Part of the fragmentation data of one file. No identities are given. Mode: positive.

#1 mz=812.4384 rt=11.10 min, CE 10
175.031 | 2; 812.439 | 100

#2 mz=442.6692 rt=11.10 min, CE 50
70.065 | 9; 72.081 | 37; 84.045 | 67; 86.097 | 100; 88.040 | 23; 101.071 | 7; 102.055 | 54; 129.066 | 7; 241.090 | 19; 253.061 | 19; 282.040 | 17; 318.076 | 8; 320.092 | 10; 336.086 | 17; 364.082 | 8; 382.092 | 7; 396.083 | 26; 398.134 | 7

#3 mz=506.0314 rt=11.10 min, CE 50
60.044 | 41; 70.065 | 29; 84.044 | 15; 84.081 | 72; 86.096 | 64; 102.055 | 23; 110.071 | 61; 129.102 | 94; 130.065 | 36; 132.081 | 19; 147.076 | 11; 158.092 | 13; 159.091 | 100; 160.095 | 10; 170.060 | 12; 173.128 | 15; 175.119 | 34; 271.176 | 11

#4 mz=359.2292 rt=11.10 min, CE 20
70.065 | 1; 71.086 | 1; 86.097 | 3; 95.086 | 1; 102.055 | 1; 175.119 | 1; 241.002 | 1; 254.081 | 1; 276.955 | 1; 294.965 | 1; 306.181 | 3; 319.195 | 1; 336.120 | 2; 337.205 | 1; 341.306 | 2; 353.127 | 1; 354.130 | 3; 359.229 | 100

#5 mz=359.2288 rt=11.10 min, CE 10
267.268 | 2; 318.977 | 1; 319.195 | 1; 335.116 | 1; 336.120 | 1; 337.205 | 1; 341.305 | 5; 342.308 | 1; 353.127 | 1; 354.131 | 2; 359.229 | 100

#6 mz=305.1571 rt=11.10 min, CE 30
175.034 | 2; 305.157 | 100

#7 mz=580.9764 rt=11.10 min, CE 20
86.094 | 2; 372.176 | 3; 428.719 | 4; 429.220 | 2; 443.248 | 1; 492.748 | 6; 493.250 | 3; 537.277 | 2; 537.611 | 2; 542.633 | 2; 542.968 | 2; 549.290 | 3; 549.791 | 2; 574.973 | 2; 575.302 | 10; 575.635 | 8; 575.969 | 4; 580.976 | 100

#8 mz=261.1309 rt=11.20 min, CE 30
84.960 | 1; 175.908 | 1; 193.918 | 1; 237.908 | 2; 255.919 | 1; 261.131 | 100

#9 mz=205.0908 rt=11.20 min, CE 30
56.965 | 11; 60.044 | 22; 84.960 | 11; 89.060 | 4; 114.971 | 9; 119.002 | 4; 126.044 | 8; 135.008 | 4; 139.052 | 37; 146.060 | 4; 152.059 | 6; 161.065 | 96; 163.003 | 4; 163.028 | 18; 181.038 | 5; 183.078 | 100; 189.044 | 8; 205.091 | 57

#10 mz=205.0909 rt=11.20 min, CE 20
56.965 | 1; 60.045 | 6; 84.960 | 1; 114.972 | 1; 139.052 | 1; 149.023 | 1; 161.065 | 6; 163.003 | 2; 176.972 | 1; 183.078 | 22; 188.071 | 1; 194.983 | 1; 205.091 | 100

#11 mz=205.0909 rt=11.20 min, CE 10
60.044 | 2; 144.992 | 1; 149.023 | 1; 163.003 | 2; 176.972 | 1; 188.071 | 1; 194.983 | 1; 205.091 | 100

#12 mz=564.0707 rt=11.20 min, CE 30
69.045 | 7; 70.065 | 15; 84.044 | 12; 86.096 | 40; 99.055 | 11; 102.055 | 30; 110.071 | 16; 117.066 | 12; 120.081 | 100; 121.084 | 8; 127.050 | 13; 143.118 | 10; 145.061 | 13; 199.071 | 6; 256.093 | 10; 319.172 | 11; 416.225 | 54; 417.228 | 10

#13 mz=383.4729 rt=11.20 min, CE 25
70.064 | 70; 72.080 | 12; 84.080 | 12; 110.071 | 28; 120.080 | 100; 129.102 | 37; 174.118 | 26; 187.108 | 19; 195.112 | 16; 196.113 | 10; 254.161 | 90; 267.149 | 17; 295.144 | 13; 329.185 | 11; 343.182 | 20; 350.229 | 25; 358.706 | 10; 383.473 | 30

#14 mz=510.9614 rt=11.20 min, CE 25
70.064 | 3; 120.080 | 12; 254.161 | 2; 329.184 | 4; 343.182 | 8; 343.683 | 3; 350.229 | 15; 350.730 | 6; 402.719 | 5; 403.220 | 2; 416.716 | 4; 417.218 | 3; 423.763 | 3; 474.303 | 3; 477.938 | 6; 478.273 | 6; 505.288 | 2; 510.961 | 100

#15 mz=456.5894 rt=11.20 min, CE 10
361.690 | 100; 415.272 | 60

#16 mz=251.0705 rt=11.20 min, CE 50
56.965 | 100; 74.975 | 4; 84.960 | 7; 141.022 | 5; 143.038 | 6; 159.033 | 14; 161.048 | 27; 179.059 | 7

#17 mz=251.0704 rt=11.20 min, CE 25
56.964 | 36; 84.959 | 6; 97.991 | 9; 116.002 | 7; 143.038 | 18; 152.043 | 18; 161.048 | 100; 165.033 | 15; 168.002 | 12; 174.038 | 68; 177.007 | 20; 179.059 | 19; 183.043 | 45; 187.028 | 18; 196.033 | 44; 205.038 | 52; 209.952 | 11; 223.049 | 9

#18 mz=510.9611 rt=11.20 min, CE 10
510.961 | 100; 511.295 | 94

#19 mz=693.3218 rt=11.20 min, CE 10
687.986 | 1; 693.321 | 100

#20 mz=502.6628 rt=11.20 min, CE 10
60.044 | 1; 102.054 | 1; 130.049 | 1; 394.168 | 1; 499.060 | 2; 499.263 | 1; 499.460 | 1; 502.663 | 100

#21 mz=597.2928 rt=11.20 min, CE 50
70.065 | 100; 84.045 | 36; 84.081 | 25; 86.097 | 51; 101.071 | 22; 102.055 | 18; 129.066 | 7; 129.102 | 32; 141.066 | 7; 183.149 | 8; 187.072 | 8; 197.129 | 18; 215.139 | 18; 225.124 | 7; 240.134 | 9; 273.120 | 7; 353.182 | 8; 373.183 | 8

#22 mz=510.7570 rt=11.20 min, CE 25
70.065 | 100; 71.069 | 4; 84.045 | 10; 86.097 | 28; 102.055 | 29; 159.077 | 7; 183.149 | 4; 187.072 | 16; 251.150 | 14; 290.146 | 6; 307.133 | 8; 339.132 | 4; 373.183 | 3; 380.193 | 5; 437.181 | 12; 483.256 | 5; 502.225 | 6

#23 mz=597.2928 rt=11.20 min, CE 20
70.065 | 88; 86.097 | 20; 215.139 | 43; 225.124 | 15; 243.134 | 26; 353.182 | 18; 377.149 | 14; 405.721 | 18; 437.181 | 15; 445.242 | 34; 445.744 | 17; 454.248 | 29; 454.749 | 14; 463.253 | 17; 481.716 | 100; 482.218 | 50; 482.718 | 16; 566.224 | 22

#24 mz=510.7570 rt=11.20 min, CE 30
70.065 | 100; 84.045 | 13; 84.081 | 6; 86.097 | 29; 102.055 | 23; 159.077 | 6; 166.061 | 4; 183.149 | 5; 187.071 | 9; 234.124 | 5; 251.150 | 20; 290.146 | 5; 307.133 | 6; 373.183 | 6; 380.193 | 8; 437.181 | 9; 483.256 | 7; 502.226 | 8

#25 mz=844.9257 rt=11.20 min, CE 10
218.114 | 4; 346.172 | 2; 417.209 | 2; 428.250 | 1; 515.282 | 1; 516.278 | 1; 701.383 | 1; 731.368 | 1; 800.402 | 2; 800.902 | 1; 844.925 | 100

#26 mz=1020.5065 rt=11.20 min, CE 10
1020.506 | 100

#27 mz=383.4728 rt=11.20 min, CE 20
70.064 | 13; 110.070 | 5; 120.080 | 14; 129.101 | 9; 174.118 | 8; 187.107 | 6; 196.113 | 6; 254.161 | 54; 255.164 | 6; 343.182 | 4; 350.229 | 7; 358.705 | 7; 358.956 | 7; 361.012 | 5; 378.970 | 9; 379.022 | 4; 379.221 | 10; 383.473 | 100

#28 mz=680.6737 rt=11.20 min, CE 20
166.061 | 2; 234.124 | 2; 251.150 | 14; 380.193 | 3; 481.716 | 7; 482.218 | 3; 496.282 | 2; 539.798 | 4; 540.300 | 2; 642.979 | 3; 643.313 | 3; 644.867 | 2; 659.341 | 3; 659.675 | 3; 674.671 | 2; 675.004 | 3; 675.338 | 2; 680.674 | 100

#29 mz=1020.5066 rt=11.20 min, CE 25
166.061 | 15; 223.156 | 11; 234.124 | 16; 251.150 | 86; 252.154 | 9; 373.183 | 8; 380.193 | 100; 381.196 | 16; 408.188 | 9; 437.181 | 17; 493.277 | 31; 566.224 | 9; 621.335 | 22; 750.378 | 17; 988.507 | 32; 989.008 | 34; 989.510 | 16; 1020.506 | 60

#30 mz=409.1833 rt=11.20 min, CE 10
409.182 | 100

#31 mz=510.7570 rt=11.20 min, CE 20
70.065 | 100; 71.069 | 4; 84.045 | 10; 86.097 | 35; 102.055 | 43; 159.077 | 6; 187.072 | 27; 251.150 | 9; 290.146 | 8; 307.133 | 9; 339.132 | 9; 348.137 | 8; 368.144 | 5; 377.149 | 9; 383.220 | 22; 383.889 | 5; 392.887 | 4; 437.181 | 19

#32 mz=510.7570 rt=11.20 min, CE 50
70.065 | 100; 84.045 | 23; 84.081 | 20; 86.097 | 29; 101.071 | 5; 102.055 | 15; 110.072 | 25; 129.102 | 11; 166.061 | 11; 171.113 | 5; 187.072 | 5; 223.156 | 6; 234.124 | 8; 251.150 | 22; 267.109 | 5; 273.120 | 5; 373.183 | 6; 380.193 | 12

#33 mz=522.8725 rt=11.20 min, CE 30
56.049 | 23; 60.044 | 55; 70.065 | 24; 84.044 | 10; 84.080 | 28; 86.096 | 29; 102.055 | 42; 104.053 | 37; 120.065 | 13; 129.102 | 100; 130.050 | 18; 173.092 | 10; 201.087 | 11; 209.092 | 11; 213.087 | 17; 215.139 | 17; 226.118 | 23; 231.097 | 12

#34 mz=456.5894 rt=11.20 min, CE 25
86.096 | 10; 110.071 | 9; 130.065 | 25; 159.092 | 100; 160.095 | 11; 170.060 | 9; 175.034 | 18; 175.119 | 17; 190.132 | 10; 204.129 | 12; 297.169 | 29; 347.693 | 14; 361.690 | 41; 362.191 | 17; 396.201 | 13; 405.207 | 13; 407.251 | 69; 408.255 | 12

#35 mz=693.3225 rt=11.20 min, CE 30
86.097 | 22; 110.072 | 29; 166.061 | 45; 178.134 | 9; 223.155 | 33; 234.124 | 36; 251.150 | 100; 252.154 | 11; 267.109 | 8; 373.183 | 6; 380.193 | 22; 458.713 | 6; 506.250 | 7; 634.294 | 6; 671.990 | 13; 672.324 | 12; 672.657 | 7; 693.323 | 11

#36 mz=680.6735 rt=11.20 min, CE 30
70.065 | 24; 84.081 | 17; 86.097 | 35; 110.072 | 24; 129.102 | 40; 166.061 | 37; 183.149 | 16; 223.156 | 25; 234.124 | 31; 240.135 | 11; 251.150 | 100; 252.154 | 11; 267.109 | 8; 380.193 | 31; 449.717 | 8; 481.716 | 26; 482.219 | 12; 483.256 | 10

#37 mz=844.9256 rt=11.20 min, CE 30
72.081 | 36; 84.045 | 27; 84.081 | 23; 101.071 | 51; 200.103 | 100; 201.087 | 60; 216.098 | 12; 218.114 | 60; 240.098 | 43; 244.129 | 13; 257.125 | 14; 311.135 | 17; 312.119 | 15; 315.166 | 14; 328.162 | 43; 329.146 | 25; 346.172 | 12; 428.251 | 12

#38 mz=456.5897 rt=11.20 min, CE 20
86.096 | 8; 130.064 | 13; 159.092 | 62; 175.034 | 16; 175.119 | 13; 204.129 | 13; 283.171 | 9; 297.169 | 43; 347.693 | 24; 361.690 | 100; 362.191 | 36; 389.049 | 10; 396.201 | 11; 405.206 | 26; 405.707 | 12; 407.251 | 68; 408.254 | 12; 450.920 | 25

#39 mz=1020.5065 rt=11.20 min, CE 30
110.072 | 17; 129.103 | 7; 166.061 | 21; 223.156 | 16; 234.124 | 21; 251.151 | 99; 252.154 | 9; 267.109 | 12; 362.183 | 11; 371.193 | 6; 373.183 | 9; 380.193 | 100; 381.196 | 14; 408.188 | 8; 437.181 | 7; 493.277 | 18; 621.335 | 11; 750.378 | 7

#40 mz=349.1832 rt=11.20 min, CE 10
175.034 | 1; 326.945 | 1; 349.183 | 100

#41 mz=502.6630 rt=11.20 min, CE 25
56.049 | 30; 60.044 | 96; 70.065 | 22; 84.044 | 13; 84.081 | 18; 86.096 | 30; 102.055 | 64; 104.053 | 56; 129.102 | 100; 130.050 | 41; 173.092 | 13; 201.087 | 15; 209.092 | 17; 213.087 | 14; 215.139 | 17; 226.118 | 42; 244.129 | 20; 249.108 | 12

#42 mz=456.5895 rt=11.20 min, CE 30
70.065 | 9; 86.096 | 11; 110.071 | 16; 112.087 | 6; 130.065 | 24; 159.092 | 100; 160.095 | 10; 170.060 | 9; 175.034 | 19; 175.119 | 23; 190.132 | 9; 204.129 | 7; 297.169 | 17; 347.693 | 7; 361.690 | 12; 379.256 | 10; 407.251 | 51; 408.254 | 10

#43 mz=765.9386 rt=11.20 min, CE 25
112.086 | 1; 157.107 | 3; 175.033 | 3; 254.160 | 1; 635.100 | 1; 650.856 | 2; 651.358 | 1; 687.886 | 1; 707.399 | 1; 716.402 | 2; 716.904 | 1; 736.416 | 1; 736.916 | 1; 756.932 | 4; 757.430 | 6; 757.928 | 4; 758.424 | 1; 765.938 | 100

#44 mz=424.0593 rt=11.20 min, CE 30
86.096 | 10; 175.034 | 30; 247.130 | 11; 288.990 | 50; 295.052 | 20; 307.001 | 42; 313.063 | 82; 331.074 | 52; 339.043 | 8; 357.053 | 59; 361.012 | 9; 373.048 | 9; 375.064 | 46; 379.022 | 9; 391.059 | 10; 401.043 | 49; 419.053 | 100; 420.057 | 9

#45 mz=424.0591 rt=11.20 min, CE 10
361.011 | 7; 379.022 | 7; 382.934 | 4; 383.031 | 9; 401.043 | 45; 402.046 | 4; 419.053 | 100; 420.057 | 10

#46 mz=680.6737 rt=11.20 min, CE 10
680.674 | 94; 681.008 | 100

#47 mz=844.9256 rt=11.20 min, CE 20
101.071 | 14; 200.103 | 44; 201.087 | 25; 218.114 | 100; 240.098 | 14; 257.125 | 11; 315.166 | 8; 328.162 | 37; 329.146 | 25; 346.172 | 37; 400.183 | 13; 417.209 | 35; 428.251 | 18; 515.283 | 12; 516.278 | 13; 701.383 | 17; 800.402 | 9; 844.925 | 14

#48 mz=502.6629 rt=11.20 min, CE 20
56.049 | 30; 60.044 | 100; 86.096 | 17; 102.055 | 78; 104.053 | 69; 129.102 | 38; 130.050 | 69; 226.118 | 29; 244.129 | 16; 426.993 | 17; 427.245 | 10; 449.255 | 13; 449.506 | 12; 494.461 | 12; 499.061 | 18; 499.261 | 24; 499.461 | 16; 502.663 | 17

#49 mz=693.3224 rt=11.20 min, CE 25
86.097 | 6; 166.061 | 15; 223.156 | 11; 234.124 | 14; 251.150 | 53; 252.154 | 6; 380.193 | 12; 654.980 | 13; 655.314 | 14; 655.633 | 12; 655.963 | 10; 671.990 | 26; 672.324 | 24; 672.658 | 14; 687.319 | 9; 687.652 | 10; 687.986 | 5; 693.322 | 100

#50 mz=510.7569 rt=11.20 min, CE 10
86.097 | 3; 102.055 | 4; 187.072 | 2; 348.137 | 4; 377.149 | 4; 383.220 | 4; 392.887 | 3; 430.247 | 4; 437.181 | 4; 449.254 | 5; 492.268 | 8; 492.603 | 6; 492.937 | 3; 506.255 | 8; 506.505 | 8; 506.756 | 5; 507.006 | 2; 510.757 | 100

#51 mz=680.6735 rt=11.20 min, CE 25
86.097 | 16; 129.102 | 16; 166.061 | 22; 223.156 | 16; 234.124 | 23; 251.150 | 100; 380.193 | 26; 481.716 | 47; 482.218 | 21; 496.282 | 13; 539.798 | 23; 540.300 | 12; 642.979 | 23; 643.313 | 22; 643.647 | 12; 659.341 | 14; 659.675 | 13; 680.674 | 98

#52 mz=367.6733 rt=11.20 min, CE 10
358.637 | 1; 367.673 | 100

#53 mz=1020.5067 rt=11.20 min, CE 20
234.124 | 1; 251.150 | 5; 290.146 | 1; 380.193 | 7; 381.196 | 1; 437.181 | 3; 493.277 | 3; 566.224 | 2; 621.336 | 3; 750.378 | 3; 752.289 | 1; 895.435 | 1; 895.936 | 1; 988.508 | 8; 989.009 | 7; 989.511 | 2; 1012.000 | 2; 1020.506 | 100

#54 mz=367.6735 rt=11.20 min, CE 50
70.065 | 55; 72.081 | 11; 84.045 | 26; 84.081 | 38; 86.097 | 100; 129.102 | 32; 185.023 | 29; 203.034 | 23; 239.070 | 6; 250.050 | 13; 257.081 | 6; 278.081 | 7; 283.060 | 9; 285.112 | 6; 295.108 | 6; 296.092 | 24; 303.123 | 11; 312.123 | 21

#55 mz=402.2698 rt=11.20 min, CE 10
133.086 | 2; 177.112 | 1; 321.062 | 2; 339.073 | 10; 357.083 | 1; 361.012 | 1; 362.089 | 1; 371.228 | 29; 372.231 | 3; 379.022 | 1; 385.206 | 2; 397.076 | 1; 402.270 | 100

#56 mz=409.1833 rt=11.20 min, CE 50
56.965 | 21; 70.065 | 42; 83.061 | 8; 84.045 | 16; 84.081 | 27; 86.097 | 12; 95.061 | 8; 110.072 | 100; 119.002 | 16; 137.012 | 17; 156.077 | 16; 163.028 | 58; 181.038 | 33; 189.044 | 16; 207.054 | 97; 233.070 | 43; 251.080 | 54; 277.096 | 24

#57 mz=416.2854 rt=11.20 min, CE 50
56.963 | 7; 70.063 | 5; 84.958 | 14; 87.042 | 5; 89.058 | 100; 102.968 | 5; 133.085 | 10; 142.064 | 7; 164.914 | 5; 174.899 | 10; 175.907 | 7; 182.925 | 6; 192.910 | 37; 193.918 | 5; 207.975 | 4; 209.973 | 7; 210.920 | 26; 226.893 | 8

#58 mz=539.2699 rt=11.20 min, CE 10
120.081 | 1; 175.119 | 2; 320.124 | 2; 331.209 | 1; 388.230 | 1; 405.213 | 1; 409.174 | 4; 433.208 | 4; 434.211 | 1; 445.252 | 4; 446.254 | 1; 453.246 | 2; 453.746 | 1; 504.245 | 3; 505.248 | 1; 530.264 | 2; 530.765 | 1; 539.270 | 100

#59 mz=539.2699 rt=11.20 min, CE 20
120.081 | 74; 175.119 | 10; 233.165 | 8; 261.160 | 12; 320.124 | 100; 321.127 | 15; 387.203 | 12; 388.230 | 12; 405.213 | 20; 409.174 | 23; 433.208 | 34; 445.252 | 60; 446.254 | 11; 453.246 | 15; 453.747 | 7; 476.250 | 9; 504.245 | 26; 539.271 | 7

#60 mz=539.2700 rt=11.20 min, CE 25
86.097 | 10; 120.081 | 100; 121.084 | 7; 175.119 | 6; 233.165 | 14; 261.160 | 12; 292.129 | 6; 320.124 | 69; 321.128 | 10; 387.203 | 8; 388.230 | 7; 405.213 | 9; 409.174 | 13; 433.208 | 10; 445.252 | 38; 446.254 | 7; 476.250 | 5; 504.245 | 7

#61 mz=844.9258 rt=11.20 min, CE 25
72.081 | 22; 84.045 | 13; 84.081 | 13; 101.071 | 37; 200.103 | 91; 201.087 | 51; 218.114 | 100; 240.098 | 34; 257.125 | 19; 311.135 | 14; 315.167 | 12; 328.162 | 55; 329.146 | 37; 346.172 | 28; 400.183 | 16; 417.209 | 18; 428.251 | 18; 701.383 | 15

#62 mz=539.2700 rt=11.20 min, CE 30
86.096 | 11; 120.081 | 100; 121.084 | 7; 173.056 | 4; 175.119 | 6; 233.165 | 11; 261.160 | 6; 274.119 | 4; 292.129 | 4; 320.124 | 30; 321.127 | 4; 387.203 | 4; 388.230 | 3; 409.174 | 11; 445.252 | 23; 446.255 | 4

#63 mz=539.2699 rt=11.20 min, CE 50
70.065 | 5; 72.081 | 13; 86.096 | 16; 116.071 | 3; 120.081 | 100; 121.084 | 7; 127.050 | 5; 129.102 | 5; 158.092 | 6; 175.119 | 9; 243.145 | 4; 445.252 | 4

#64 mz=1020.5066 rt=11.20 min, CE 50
70.066 | 37; 84.045 | 14; 84.081 | 22; 86.097 | 26; 101.071 | 13; 110.072 | 100; 129.103 | 28; 166.061 | 33; 178.134 | 21; 183.150 | 13; 223.156 | 17; 234.124 | 27; 239.114 | 10; 249.099 | 9; 251.151 | 69; 267.109 | 16; 362.183 | 14; 380.193 | 22

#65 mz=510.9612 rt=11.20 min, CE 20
120.079 | 1; 343.181 | 1; 350.228 | 2; 350.730 | 1; 402.719 | 1; 416.716 | 1; 417.217 | 1; 477.938 | 1; 478.272 | 1; 505.288 | 1; 510.961 | 100

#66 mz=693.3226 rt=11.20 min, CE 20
166.061 | 2; 223.155 | 1; 234.124 | 2; 251.150 | 12; 380.193 | 2; 654.981 | 4; 655.315 | 5; 655.642 | 3; 655.967 | 1; 671.989 | 5; 672.325 | 4; 672.658 | 2; 683.318 | 1; 683.651 | 1; 687.319 | 3; 687.653 | 3; 687.986 | 2; 693.322 | 100

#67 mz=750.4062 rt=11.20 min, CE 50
70.062 | 49; 84.042 | 6; 84.078 | 39; 86.094 | 64; 110.069 | 27; 120.078 | 6; 129.100 | 100; 130.103 | 6; 131.115 | 20; 155.079 | 12; 175.032 | 16; 175.117 | 6; 226.153 | 10; 242.148 | 7; 253.091 | 7; 255.143 | 13; 299.169 | 9; 383.191 | 6

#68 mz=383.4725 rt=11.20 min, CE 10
254.161 | 5; 361.012 | 1; 378.969 | 1; 379.022 | 1; 379.220 | 1; 383.473 | 100

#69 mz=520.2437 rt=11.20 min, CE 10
519.495 | 2; 520.208 | 1; 520.244 | 72; 520.498 | 100

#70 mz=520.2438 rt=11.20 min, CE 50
70.065 | 39; 84.045 | 39; 84.081 | 28; 86.097 | 62; 101.071 | 10; 102.055 | 18; 110.072 | 100; 129.102 | 24; 166.061 | 14; 178.134 | 9; 234.124 | 10; 251.150 | 17; 264.269 | 37; 267.109 | 14; 280.264 | 12; 362.182 | 9; 380.193 | 10; 502.498 | 8

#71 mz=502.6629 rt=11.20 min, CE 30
56.049 | 20; 60.044 | 52; 70.065 | 26; 84.044 | 12; 84.080 | 28; 86.096 | 26; 102.055 | 37; 104.053 | 28; 129.102 | 100; 130.050 | 18; 173.092 | 9; 201.087 | 9; 209.092 | 10; 213.087 | 15; 215.139 | 15; 226.118 | 21; 240.134 | 8; 249.108 | 9

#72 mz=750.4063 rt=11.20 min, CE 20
175.031 | 3; 242.148 | 1; 516.248 | 1; 609.863 | 1; 610.365 | 1; 611.385 | 1; 625.151 | 1; 670.024 | 1; 670.360 | 1; 683.109 | 1; 744.402 | 1; 744.732 | 2; 745.071 | 2; 750.406 | 100

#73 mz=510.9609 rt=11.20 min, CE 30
60.055 | 6; 70.065 | 29; 120.081 | 100; 121.084 | 7; 129.102 | 10; 178.229 | 4; 226.155 | 6; 254.161 | 8; 267.149 | 3; 329.184 | 8; 329.687 | 4; 343.182 | 6; 343.684 | 3; 350.229 | 15; 350.731 | 5; 391.220 | 10; 402.719 | 3; 474.303 | 8

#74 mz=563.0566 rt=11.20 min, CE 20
86.094 | 3; 131.116 | 1; 242.149 | 3; 471.896 | 3; 472.230 | 2; 486.279 | 1; 529.294 | 2; 529.630 | 1; 552.973 | 1; 554.297 | 2; 554.548 | 2; 554.798 | 1; 558.554 | 8; 558.804 | 9; 559.054 | 6; 559.306 | 3; 559.556 | 1; 563.056 | 100

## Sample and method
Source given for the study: Homo sapiens
Study: Recurrent unidentified spectra of human plasma (consensus spectra)
